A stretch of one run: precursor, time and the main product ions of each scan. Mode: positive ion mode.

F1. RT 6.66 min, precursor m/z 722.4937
{"m_z": [439.1961, 440.1998, 495.2612, 496.2646, 497.2676, 551.3260, 552.3293, 553.3324, 607.3909, 608.3940, 609.3975, 663.4556, 664.4590, 665.4610, 685.4381], "relInt": [177, 41, 914, 281, 42, 999, 354, 65, 812, 357, 77, 489, 223, 46, 128]}

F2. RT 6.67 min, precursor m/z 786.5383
{"m_z": [122.0589, 123.0605, 124.0495, 125.0528, 194.9767, 439.1953, 495.2606, 496.2639, 551.3255, 552.3303, 553.3318, 557.4158, 607.3900, 608.3945, 609.3975, 663.4532, 664.4558, 665.4642], "relInt": [587, 55, 999, 94, 35, 57, 337, 102, 464, 146, 33, 77, 394, 161, 39, 271, 111, 31]}

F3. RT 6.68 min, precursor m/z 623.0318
{"m_z": [125.9553, 289.9252, 331.9377, 351.9481, 353.9454, 373.9547, 393.9598, 413.9695, 415.9622, 455.9808, 457.9795, 475.9877, 477.9832, 478.9807, 540.0034, 541.0045, 558.0145, 623.0317], "relInt": [39, 52, 78, 59, 49, 46, 166, 93, 148, 179, 51, 180, 313, 38, 830, 93, 299, 999]}

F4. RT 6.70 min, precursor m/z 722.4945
{"m_z": [439.1970, 440.1992, 495.2622, 496.2636, 497.2701, 549.4857, 551.3264, 552.3306, 553.3333, 607.3904, 608.3942, 609.3986, 663.4547, 664.4595, 665.4597, 685.4402, 686.4471], "relInt": [181, 50, 910, 317, 51, 45, 999, 357, 62, 759, 326, 74, 405, 207, 42, 166, 39]}

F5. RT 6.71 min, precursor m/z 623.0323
{"m_z": [287.9297, 289.9277, 329.9421, 331.9390, 351.9467, 353.9436, 371.9573, 373.9517, 393.9603, 413.9681, 415.9619, 455.9801, 457.9756, 475.9882, 477.9832, 478.9879, 540.0029, 541.0071, 558.0125, 559.0162, 623.0327], "relInt": [38, 77, 40, 105, 62, 42, 36, 36, 191, 140, 124, 198, 57, 206, 313, 37, 943, 94, 295, 43, 999]}

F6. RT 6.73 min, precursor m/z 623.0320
{"m_z": [167.9709, 269.9200, 289.9307, 331.9395, 351.9481, 393.9589, 395.9536, 413.9684, 415.9644, 455.9802, 457.9751, 475.9863, 477.9832, 478.9870, 540.0035, 541.0069, 558.0146, 623.0328], "relInt": [39, 40, 51, 104, 94, 191, 47, 114, 114, 171, 52, 214, 378, 41, 918, 134, 366, 999]}

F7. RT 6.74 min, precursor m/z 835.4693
{"m_z": [184.0471, 230.9706, 248.9877, 325.2182, 399.2408, 551.2506, 603.2188, 609.4479, 610.4518, 611.4548, 625.2566, 831.4404, 832.4495, 833.4468, 835.4730], "relInt": [75, 42, 48, 107, 123, 48, 30, 999, 392, 81, 56, 32, 58, 120, 142]}

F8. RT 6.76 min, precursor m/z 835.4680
{"m_z": [173.0471, 184.0461, 230.9730, 248.9805, 285.2242, 325.2082, 341.0414, 399.2411, 479.2056, 551.2498, 609.4500, 610.4515, 611.4579, 625.2700, 832.4387, 833.4482, 835.4634], "relInt": [56, 95, 69, 33, 57, 102, 40, 156, 36, 49, 999, 422, 147, 45, 69, 142, 161]}

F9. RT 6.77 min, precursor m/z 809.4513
{"m_z": [146.1199, 184.0452, 185.0484, 198.9474, 230.9716, 285.2020, 285.2237, 335.2450, 345.1896, 351.2418, 353.2535, 555.2163, 577.2638, 579.2155, 583.4349, 584.4334, 585.4467, 586.4530, 587.4556, 806.4214, 807.4340, 809.4462], "relInt": [40, 349, 131, 50, 56, 53, 102, 46, 75, 93, 44, 60, 66, 115, 999, 434, 393, 85, 45, 125, 574, 322]}

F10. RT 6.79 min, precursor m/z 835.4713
{"m_z": [171.1207, 184.0456, 230.9709, 248.9828, 325.2093, 341.0399, 399.2427, 400.2462, 417.2282, 479.2102, 533.2185, 607.4284, 609.4489, 610.4536, 611.4584, 625.2695, 832.4510, 833.4479, 835.4637], "relInt": [33, 62, 46, 41, 43, 44, 99, 80, 41, 56, 43, 35, 999, 341, 62, 58, 74, 199, 97]}

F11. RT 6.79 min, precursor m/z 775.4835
{"m_z": [111.0729, 116.1029, 118.0839, 121.0631, 145.0686, 184.0446, 205.1660, 495.2554, 519.4321, 533.2515, 534.2513, 551.3244, 552.3268, 592.2661, 593.2759, 594.2776, 607.3873, 663.4525, 664.4601, 715.4560, 716.4691, 775.4860], "relInt": [13, 33, 12, 26, 15, 320, 14, 21, 13, 132, 45, 49, 18, 14, 324, 132, 52, 52, 26, 50, 40, 999]}

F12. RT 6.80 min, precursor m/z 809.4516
{"m_z": [124.0466, 184.0447, 185.0494, 197.0573, 230.9711, 248.9834, 285.2315, 353.2559, 375.2439, 555.2197, 577.2598, 579.2193, 579.2852, 580.2301, 583.4315, 584.4334, 585.4454, 586.4511, 587.4637, 806.4163, 807.4348, 809.4492], "relInt": [37, 383, 70, 38, 75, 40, 39, 39, 57, 121, 51, 78, 39, 82, 999, 323, 725, 203, 47, 80, 786, 297]}

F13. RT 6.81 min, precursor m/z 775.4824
{"m_z": [116.1036, 157.0558, 184.0456, 233.1705, 285.2269, 495.2626, 496.2585, 533.2502, 534.2564, 547.4325, 551.3284, 552.3214, 592.2631, 593.2753, 594.2772, 595.2822, 607.3972, 608.3913, 663.4524, 715.4595, 717.4579, 775.4825], "relInt": [73, 24, 367, 18, 23, 59, 28, 129, 31, 19, 100, 29, 23, 398, 211, 45, 46, 43, 55, 109, 39, 999]}

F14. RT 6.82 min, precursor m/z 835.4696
{"m_z": [173.0471, 184.0445, 230.9707, 285.2269, 325.2195, 341.0366, 399.2401, 400.2481, 533.2242, 551.2411, 609.4476, 610.4526, 611.4551, 612.4587, 625.2721, 832.4403, 833.4502, 835.4638], "relInt": [67, 78, 36, 67, 96, 33, 110, 47, 56, 39, 999, 408, 179, 36, 61, 79, 358, 183]}

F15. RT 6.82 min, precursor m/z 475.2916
{"m_z": [95.0418, 121.0622, 123.0053, 123.0446, 125.0616, 137.0240, 147.0792, 149.0613, 155.0759, 174.9893, 251.0243, 252.0298, 307.0935, 308.0945, 321.1495, 363.1599, 364.1660, 419.2191, 473.2881, 473.3372], "relInt": [50, 89, 80, 50, 65, 60, 44, 79, 43, 68, 819, 185, 999, 62, 46, 858, 249, 49, 44, 162]}

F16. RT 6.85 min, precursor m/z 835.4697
{"m_z": [171.1219, 173.0505, 184.0476, 285.2235, 325.2233, 399.2406, 400.2404, 533.2126, 551.2477, 579.2139, 607.4319, 608.3933, 609.4489, 610.4505, 611.4560, 612.4532, 623.2803, 625.2642, 663.4592, 832.4457, 833.4527, 835.4645], "relInt": [56, 84, 84, 35, 77, 108, 42, 36, 46, 37, 37, 39, 999, 560, 159, 37, 38, 45, 48, 107, 404, 219]}

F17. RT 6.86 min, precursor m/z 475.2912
{"m_z": [97.0236, 123.0430, 124.0484, 147.0824, 166.0613, 177.0979, 181.0578, 221.0909, 251.0267, 252.0296, 307.0949, 308.0980, 324.1314, 363.1589, 364.1658, 473.3405], "relInt": [54, 66, 64, 32, 33, 31, 37, 32, 856, 101, 999, 138, 31, 772, 271, 80]}

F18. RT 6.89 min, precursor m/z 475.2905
{"m_z": [97.0232, 121.0609, 123.0028, 123.0418, 124.0497, 125.0238, 137.0595, 147.0846, 169.0529, 179.0756, 197.0897, 251.0272, 252.0268, 269.0376, 307.0934, 308.1006, 363.1591, 364.1667, 473.3379, 475.2940], "relInt": [87, 53, 48, 46, 49, 56, 49, 50, 53, 54, 47, 999, 196, 62, 997, 196, 728, 247, 143, 60]}

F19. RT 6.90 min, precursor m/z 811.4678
{"m_z": [146.1203, 153.1078, 166.0684, 184.0481, 198.9482, 285.2222, 325.2173, 347.2070, 351.2325, 353.2581, 359.2465, 375.2371, 555.2157, 583.4336, 584.4365, 585.4485, 586.4495, 587.4530, 807.4393, 808.4403, 809.4491, 811.4629], "relInt": [51, 52, 59, 67, 108, 56, 113, 44, 78, 71, 61, 67, 58, 657, 368, 999, 322, 72, 65, 298, 408, 241]}

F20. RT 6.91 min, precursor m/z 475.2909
{"m_z": [99.0037, 101.0198, 107.0440, 113.0215, 122.0594, 123.0042, 123.0431, 153.0629, 159.0831, 249.0881, 251.0269, 252.0295, 269.0384, 307.0947, 308.0978, 309.1050, 325.1120, 363.1588, 364.1555, 382.1842, 419.2256, 473.3332], "relInt": [45, 48, 44, 39, 51, 39, 57, 59, 47, 42, 963, 119, 46, 999, 217, 49, 39, 793, 69, 66, 45, 150]}

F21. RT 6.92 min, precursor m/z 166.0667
{"m_z": [83.0151, 107.0229, 120.0434, 123.0396, 124.0500, 125.0488, 148.0545], "relInt": [167, 66, 53, 54, 999, 50, 138]}

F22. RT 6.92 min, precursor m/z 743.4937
{"m_z": [80.0033, 81.0043, 105.0299, 147.0812, 189.0621, 194.9766, 309.2231, 311.2430, 439.1910, 495.2626, 496.2625, 548.4750, 549.4881, 550.4924, 551.3281, 552.3326, 571.4665, 607.3900, 608.3889, 663.4540, 664.4485, 743.4916], "relInt": [239, 40, 38, 38, 43, 999, 37, 43, 90, 191, 77, 37, 125, 49, 262, 117, 65, 304, 105, 166, 38, 46]}

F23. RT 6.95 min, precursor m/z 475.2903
{"m_z": [91.0104, 111.0395, 113.0204, 123.0424, 124.0502, 183.0725, 197.0950, 237.0837, 251.0257, 252.0278, 269.0477, 307.0945, 308.0957, 363.1590, 364.1639, 419.2307, 473.3332], "relInt": [46, 36, 41, 101, 44, 73, 38, 49, 919, 102, 43, 999, 159, 569, 143, 96, 216]}

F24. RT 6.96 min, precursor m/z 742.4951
{"m_z": [80.0027, 121.0643, 122.0613, 123.0450, 194.9764, 359.0186, 431.2144, 439.1968, 495.2605, 496.2685, 547.4732, 549.4835, 550.4900, 551.3276, 552.3293, 571.4722, 607.3900, 608.3975, 609.3905, 663.4593, 664.4590, 665.4615], "relInt": [198, 42, 40, 37, 999, 32, 52, 46, 233, 57, 49, 77, 82, 185, 161, 86, 199, 118, 33, 83, 56, 34]}

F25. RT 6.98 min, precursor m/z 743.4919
{"m_z": [80.0036, 95.0413, 184.0480, 194.9763, 195.9792, 300.0431, 439.2094, 495.2636, 496.2619, 548.4763, 549.4819, 550.4864, 551.3251, 552.3280, 571.4702, 573.4941, 607.3895, 608.3950, 663.4565, 664.4512, 741.4728, 743.4858], "relInt": [180, 51, 38, 999, 53, 37, 43, 284, 109, 60, 136, 64, 330, 166, 83, 48, 269, 57, 127, 52, 39, 118]}

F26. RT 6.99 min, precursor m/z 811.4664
{"m_z": [151.0835, 184.0473, 198.9430, 230.9710, 285.2016, 311.2449, 325.2193, 349.2220, 373.2274, 551.2508, 555.2198, 573.2338, 577.2639, 581.2108, 583.4294, 584.4371, 585.4485, 586.4514, 587.4576, 808.4380, 809.4512, 811.4628], "relInt": [40, 93, 47, 38, 59, 52, 51, 68, 44, 53, 46, 50, 76, 40, 330, 138, 999, 342, 127, 159, 261, 169]}

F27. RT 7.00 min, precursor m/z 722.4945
{"m_z": [439.1951, 440.2059, 495.2605, 496.2645, 497.2687, 547.4696, 549.4842, 550.4885, 551.3260, 552.3295, 553.3362, 607.3903, 608.3945, 609.3975, 663.4570, 664.4575, 665.4631, 685.4417], "relInt": [183, 36, 999, 347, 41, 43, 109, 54, 968, 394, 64, 802, 325, 72, 450, 214, 50, 136]}

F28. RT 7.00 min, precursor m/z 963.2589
{"m_z": [149.0128, 167.0250, 221.0636, 225.0200, 239.0738, 240.0746, 284.9925, 299.0463, 300.0457, 301.0436, 355.0583, 356.0586, 357.0569, 359.0162, 360.0183, 361.0145, 373.0746, 415.0293, 416.0302, 417.0248, 429.0803, 430.0855], "relInt": [277, 436, 125, 411, 773, 147, 126, 999, 245, 146, 604, 204, 88, 763, 189, 150, 84, 265, 107, 83, 351, 102]}

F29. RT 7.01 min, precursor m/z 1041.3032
{"m_z": [167.0259, 223.0404, 225.0191, 239.0740, 284.9908, 299.0445, 300.0475, 355.0582, 356.0582, 357.0593, 359.0171, 360.0153, 361.0119, 371.0907, 372.0897, 373.0738, 415.0271, 429.0797, 430.0813, 431.0795, 445.1162, 503.1024], "relInt": [197, 92, 115, 313, 162, 579, 135, 999, 325, 184, 537, 114, 79, 342, 132, 133, 90, 556, 190, 159, 99, 162]}

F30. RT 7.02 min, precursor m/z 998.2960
{"m_z": [167.0253, 223.0395, 225.0236, 284.9904, 285.9984, 297.0692, 299.0443, 300.0482, 301.0434, 355.0575, 356.0591, 357.0549, 359.0190, 360.0138, 371.0910, 372.0896, 373.0848, 429.0823, 430.0826, 431.0791, 445.1186, 447.1064], "relInt": [113, 161, 123, 156, 61, 73, 307, 77, 82, 999, 250, 220, 396, 92, 373, 109, 129, 171, 92, 92, 137, 93]}

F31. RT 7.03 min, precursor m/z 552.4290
{"m_z": [95.0425, 105.0291, 107.0446, 119.0476, 121.0632, 133.0649, 135.0457, 145.0669, 147.0826, 157.0694, 159.0853, 171.0864, 177.1347, 183.0885, 185.1059, 191.1165, 197.1064, 205.1333, 336.2314, 459.3571, 460.3600, 472.3642], "relInt": [190, 226, 171, 358, 290, 189, 226, 304, 259, 349, 195, 236, 223, 210, 178, 237, 188, 999, 271, 563, 182, 326]}

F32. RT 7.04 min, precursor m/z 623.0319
{"m_z": [165.0973, 205.1329, 289.9255, 329.9428, 331.9407, 351.9469, 393.9610, 395.9580, 413.9667, 415.9644, 455.9824, 457.9755, 475.9878, 477.9835, 540.0035, 541.0044, 558.0120, 559.0205, 623.0314], "relInt": [78, 122, 67, 38, 84, 87, 179, 41, 132, 132, 184, 51, 193, 351, 892, 116, 303, 40, 999]}

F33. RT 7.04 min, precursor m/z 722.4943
{"m_z": [439.1939, 440.1979, 495.2613, 496.2661, 497.2690, 547.4691, 549.4851, 550.4849, 551.3256, 552.3289, 553.3350, 607.3908, 608.3932, 609.3990, 663.4546, 664.4619, 665.4594, 685.4346, 686.4423], "relInt": [182, 46, 950, 274, 47, 45, 114, 37, 999, 364, 59, 754, 324, 85, 417, 172, 52, 159, 36]}

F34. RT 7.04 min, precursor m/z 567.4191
{"m_z": [105.0288, 107.0452, 109.0609, 119.0475, 121.0636, 135.0463, 145.0674, 157.0686, 165.0965, 171.0872, 173.1022, 183.0884, 185.1037, 191.1158, 197.1075, 205.1339, 271.1879, 282.2633, 310.2914, 375.2563, 475.3506, 567.4173], "relInt": [127, 256, 141, 140, 181, 183, 223, 199, 269, 145, 137, 197, 138, 181, 146, 999, 171, 225, 145, 150, 366, 360]}

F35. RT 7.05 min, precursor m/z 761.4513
{"m_z": [102.0859, 184.0457, 307.2073, 325.2224, 326.2217, 495.2583, 535.4302, 536.4352, 537.4347, 551.2504, 551.3207, 607.3926, 608.3926, 761.4538], "relInt": [68, 72, 39, 112, 36, 52, 999, 377, 76, 89, 50, 80, 34, 135]}

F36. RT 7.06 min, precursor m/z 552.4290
{"m_z": [107.0451, 119.0471, 121.0636, 133.0658, 135.0450, 145.0678, 147.0827, 149.0627, 157.0695, 159.0850, 161.1009, 171.0864, 177.1346, 183.0891, 187.1207, 191.1170, 197.1066, 205.1337, 336.2314, 459.3560, 460.3600, 472.3629], "relInt": [232, 424, 298, 310, 298, 333, 252, 219, 411, 289, 258, 250, 260, 307, 202, 213, 226, 999, 338, 575, 249, 302]}

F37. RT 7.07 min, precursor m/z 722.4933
{"m_z": [439.1965, 440.1970, 495.2616, 496.2641, 497.2670, 547.4700, 549.4850, 550.4886, 551.3268, 552.3283, 553.3337, 607.3903, 608.3953, 609.3952, 663.4553, 664.4579, 665.4612, 685.4386], "relInt": [189, 64, 910, 291, 50, 33, 81, 46, 999, 335, 56, 813, 291, 76, 455, 186, 46, 142]}

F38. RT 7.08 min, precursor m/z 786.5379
{"m_z": [122.0584, 123.0617, 124.0497, 125.0530, 194.9764, 439.1940, 495.2624, 496.2638, 551.3276, 552.3248, 555.2215, 557.4164, 559.4340, 560.4338, 595.4777, 607.3911, 608.3936, 617.4542, 663.4561, 664.4564, 783.4311, 784.4371], "relInt": [934, 88, 999, 67, 354, 45, 318, 107, 386, 152, 172, 62, 240, 116, 77, 398, 184, 108, 310, 130, 517, 298]}

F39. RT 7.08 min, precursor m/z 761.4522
{"m_z": [102.0859, 184.0429, 248.9823, 325.2195, 535.4298, 536.4323, 537.4357, 551.2475, 551.3334, 607.3890, 663.4556, 761.4488], "relInt": [89, 51, 52, 160, 999, 320, 55, 105, 39, 40, 37, 136]}

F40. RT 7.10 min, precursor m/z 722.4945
{"m_z": [439.1968, 440.2003, 495.2617, 496.2643, 497.2659, 547.4728, 549.4882, 550.4890, 551.3265, 552.3299, 553.3335, 607.3903, 608.3926, 609.3990, 663.4556, 664.4587, 665.4625, 685.4357], "relInt": [172, 51, 999, 343, 39, 37, 126, 49, 971, 407, 91, 826, 328, 74, 478, 240, 64, 149]}

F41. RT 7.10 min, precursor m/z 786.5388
{"m_z": [122.0590, 123.0610, 124.0494, 125.0537, 194.9761, 439.1957, 495.2599, 496.2651, 551.3281, 552.3299, 555.2169, 556.2239, 557.4176, 559.4317, 560.4348, 607.3907, 608.3943, 617.4554, 663.4546, 664.4633, 783.4355, 784.4386], "relInt": [889, 147, 999, 58, 345, 66, 404, 94, 432, 191, 134, 72, 73, 289, 115, 456, 146, 82, 270, 127, 543, 290]}

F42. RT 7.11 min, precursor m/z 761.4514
{"m_z": [102.0868, 184.0468, 325.2197, 495.2594, 535.4315, 536.4334, 537.4399, 551.2452, 551.3247, 607.3926, 761.4517], "relInt": [55, 40, 184, 33, 999, 334, 46, 126, 38, 45, 122]}

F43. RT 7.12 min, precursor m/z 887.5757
{"m_z": [239.0695, 459.2145, 473.2220, 487.2371, 515.2412, 516.2433, 533.2526, 547.2668, 548.2693, 575.2629, 576.2689, 577.2668, 591.2634, 592.2639, 593.2744, 594.2667, 608.2496, 609.2690, 610.2672, 869.5583, 870.5751, 887.5764], "relInt": [35, 59, 74, 63, 383, 173, 44, 89, 47, 929, 436, 76, 47, 67, 151, 41, 40, 92, 49, 105, 93, 999]}

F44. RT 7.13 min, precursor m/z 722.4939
{"m_z": [383.1283, 439.1961, 440.1947, 495.2608, 496.2657, 497.2686, 547.4721, 549.4870, 550.4945, 551.3269, 552.3301, 553.3336, 607.3916, 608.3937, 609.3963, 663.4565, 664.4597, 665.4625, 685.4368], "relInt": [41, 178, 46, 927, 315, 41, 37, 102, 35, 999, 411, 46, 849, 379, 89, 480, 220, 80, 122]}

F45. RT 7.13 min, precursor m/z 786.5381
{"m_z": [122.0590, 123.0628, 124.0498, 125.0531, 194.9763, 439.1965, 495.2600, 496.2632, 551.3251, 552.3283, 553.3406, 555.2217, 556.2177, 559.4312, 560.4301, 607.3914, 608.3942, 663.4558, 664.4575, 665.4700, 783.4346, 784.4388], "relInt": [789, 103, 999, 72, 207, 35, 239, 68, 299, 163, 40, 136, 63, 135, 56, 300, 135, 248, 104, 49, 424, 256]}

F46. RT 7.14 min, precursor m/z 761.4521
{"m_z": [102.0863, 184.0454, 325.2205, 326.2263, 495.2629, 535.4293, 536.4333, 537.4337, 551.2485, 551.3224, 552.2503, 607.3892, 761.4520], "relInt": [59, 56, 170, 43, 34, 999, 273, 37, 92, 40, 35, 42, 130]}

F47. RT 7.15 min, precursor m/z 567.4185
{"m_z": [121.0630, 123.0788, 124.0483, 131.0479, 135.0450, 135.0813, 147.0827, 157.0698, 159.0864, 165.0970, 197.1059, 205.1333, 206.1362, 217.1356, 270.1767, 281.2823, 282.2629, 283.2657, 309.3111, 310.2953, 475.3477, 567.4177], "relInt": [241, 183, 196, 154, 198, 163, 186, 252, 217, 330, 182, 740, 217, 391, 170, 154, 999, 231, 207, 634, 176, 316]}

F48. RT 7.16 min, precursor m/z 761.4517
{"m_z": [102.0863, 184.0453, 230.9730, 248.9836, 325.2198, 326.2263, 535.4307, 536.4345, 537.4370, 551.2484, 552.2537, 761.4564], "relInt": [62, 63, 30, 34, 240, 38, 999, 316, 68, 104, 34, 161]}

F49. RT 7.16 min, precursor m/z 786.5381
{"m_z": [122.0588, 123.0615, 124.0498, 125.0531, 194.9764, 439.1941, 495.2610, 496.2661, 551.3250, 552.3280, 555.2190, 556.2220, 557.4133, 559.4326, 560.4357, 607.3911, 608.3942, 617.4534, 663.4552, 664.4606, 783.4338, 784.4397], "relInt": [755, 79, 999, 47, 207, 46, 367, 95, 368, 162, 85, 52, 40, 95, 89, 411, 172, 56, 262, 103, 396, 233]}

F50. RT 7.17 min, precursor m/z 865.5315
{"m_z": [202.1539, 207.0999, 531.2324, 533.2521, 534.2559, 535.2621, 591.2592, 592.2667, 593.2755, 594.2760, 595.2781, 863.5138, 865.5336], "relInt": [60, 39, 32, 376, 139, 52, 100, 430, 999, 329, 121, 63, 779]}

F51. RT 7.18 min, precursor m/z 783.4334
{"m_z": [118.0843, 122.0587, 123.0620, 124.0498, 125.0535, 184.0473, 439.1955, 495.2632, 496.2641, 551.3268, 552.3279, 555.2201, 556.2195, 557.4140, 559.4314, 560.4359, 607.3903, 608.3975, 663.4576, 664.4597, 781.4265, 783.4353], "relInt": [105, 973, 62, 905, 56, 121, 52, 344, 91, 399, 191, 300, 72, 68, 129, 67, 365, 132, 306, 82, 83, 999]}

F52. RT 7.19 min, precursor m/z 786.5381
{"m_z": [122.0589, 123.0624, 124.0494, 125.0506, 194.9757, 311.2429, 439.1978, 495.2615, 496.2635, 551.3256, 552.3297, 553.3262, 555.2189, 556.2204, 559.4315, 607.3928, 608.3943, 617.4494, 663.4542, 664.4617, 783.4353, 784.4366], "relInt": [693, 76, 999, 100, 162, 35, 51, 342, 99, 435, 129, 48, 157, 40, 97, 334, 151, 47, 214, 92, 421, 208]}

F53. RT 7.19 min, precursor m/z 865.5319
{"m_z": [124.0508, 161.1061, 165.0817, 207.0989, 531.2376, 532.2367, 533.2490, 534.2603, 590.2484, 591.2576, 592.2659, 593.2744, 594.2814, 595.2792, 636.4684, 783.4355, 863.5190, 865.5296], "relInt": [68, 31, 59, 102, 238, 103, 376, 157, 201, 521, 424, 999, 279, 70, 35, 62, 253, 754]}

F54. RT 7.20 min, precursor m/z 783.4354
{"m_z": [118.0845, 122.0587, 123.0618, 124.0498, 125.0528, 184.0447, 439.1984, 495.2593, 496.2643, 551.3253, 552.3340, 553.1984, 555.2188, 556.2188, 558.4224, 559.4258, 607.3883, 608.3957, 663.4558, 664.4588, 781.4265, 783.4363], "relInt": [43, 942, 153, 874, 82, 129, 62, 362, 79, 467, 98, 41, 265, 84, 48, 96, 443, 189, 370, 87, 102, 999]}

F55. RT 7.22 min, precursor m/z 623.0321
{"m_z": [289.9269, 329.9427, 331.9400, 351.9467, 373.9524, 393.9603, 413.9679, 415.9636, 455.9792, 457.9740, 475.9880, 477.9828, 540.0035, 541.0057, 558.0146, 623.0312], "relInt": [58, 42, 112, 55, 39, 204, 122, 107, 169, 58, 213, 346, 862, 103, 344, 999]}

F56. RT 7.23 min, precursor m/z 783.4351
{"m_z": [118.0850, 122.0587, 123.0614, 124.0499, 125.0530, 184.0450, 439.1965, 495.2630, 496.2638, 551.3270, 552.3305, 555.2197, 556.2208, 557.4165, 559.4303, 560.4365, 607.3918, 608.3925, 663.4558, 664.4577, 781.4341, 783.4337], "relInt": [100, 999, 83, 871, 46, 163, 88, 374, 79, 462, 141, 259, 69, 40, 99, 62, 364, 146, 288, 96, 61, 881]}

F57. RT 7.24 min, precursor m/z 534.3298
{"m_z": [96.9834, 111.0413, 121.0635, 123.0418, 123.0777, 124.0500, 127.0010, 147.0830, 251.0280, 282.2609, 299.2906, 307.0927, 308.0987, 363.1600, 364.1635, 381.1724, 419.2271, 421.2306, 475.2936, 476.2967, 492.3473, 531.3904], "relInt": [47, 64, 54, 127, 77, 107, 63, 50, 57, 404, 226, 384, 65, 999, 295, 51, 610, 68, 169, 77, 175, 46]}

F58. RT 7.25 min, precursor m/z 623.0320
{"m_z": [287.9298, 289.9261, 331.9401, 333.9349, 351.9472, 353.9443, 393.9612, 413.9677, 415.9649, 455.9812, 457.9778, 475.9876, 477.9832, 478.9825, 540.0036, 541.0063, 558.0146, 559.0167, 623.0318], "relInt": [40, 60, 104, 42, 68, 45, 178, 126, 105, 171, 48, 179, 317, 42, 885, 104, 276, 41, 999]}

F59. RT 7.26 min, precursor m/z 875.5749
{"m_z": [215.1034, 285.2235, 459.2189, 515.2449, 533.2550, 534.2522, 535.2654, 575.2595, 592.2644, 593.2741, 594.2782, 595.2811, 596.2757, 797.5402, 815.5436, 816.5641, 857.5598, 858.5717, 871.5896, 872.5864, 873.5823, 875.5760], "relInt": [11, 12, 13, 19, 41, 47, 16, 23, 115, 289, 266, 62, 18, 14, 42, 23, 53, 39, 20, 107, 72, 999]}

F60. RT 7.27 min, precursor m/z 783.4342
{"m_z": [122.0589, 123.0608, 124.0496, 125.0545, 184.0453, 270.9693, 273.1620, 495.2616, 496.2620, 551.3246, 552.3307, 555.2192, 556.2213, 557.4164, 559.4324, 607.3911, 608.3915, 663.4557, 664.4589, 781.4172, 783.4350], "relInt": [999, 91, 961, 51, 120, 30, 35, 350, 93, 550, 96, 298, 57, 32, 103, 466, 106, 278, 83, 94, 962]}

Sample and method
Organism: Pseudo-nitzschia multistriata
MS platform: impact HD
Preparation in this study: Cells dried and extracted with methanol; supernatants extracted by C18 solid phase extraction and eluted with methanol. UPLC Kinetex C18 column, Bruker Maxis Impact Q-TOF, ESI positive mode.
Material: cells (endometabolome)
Project: Pseudo-nitzschia multistriata
Keywords: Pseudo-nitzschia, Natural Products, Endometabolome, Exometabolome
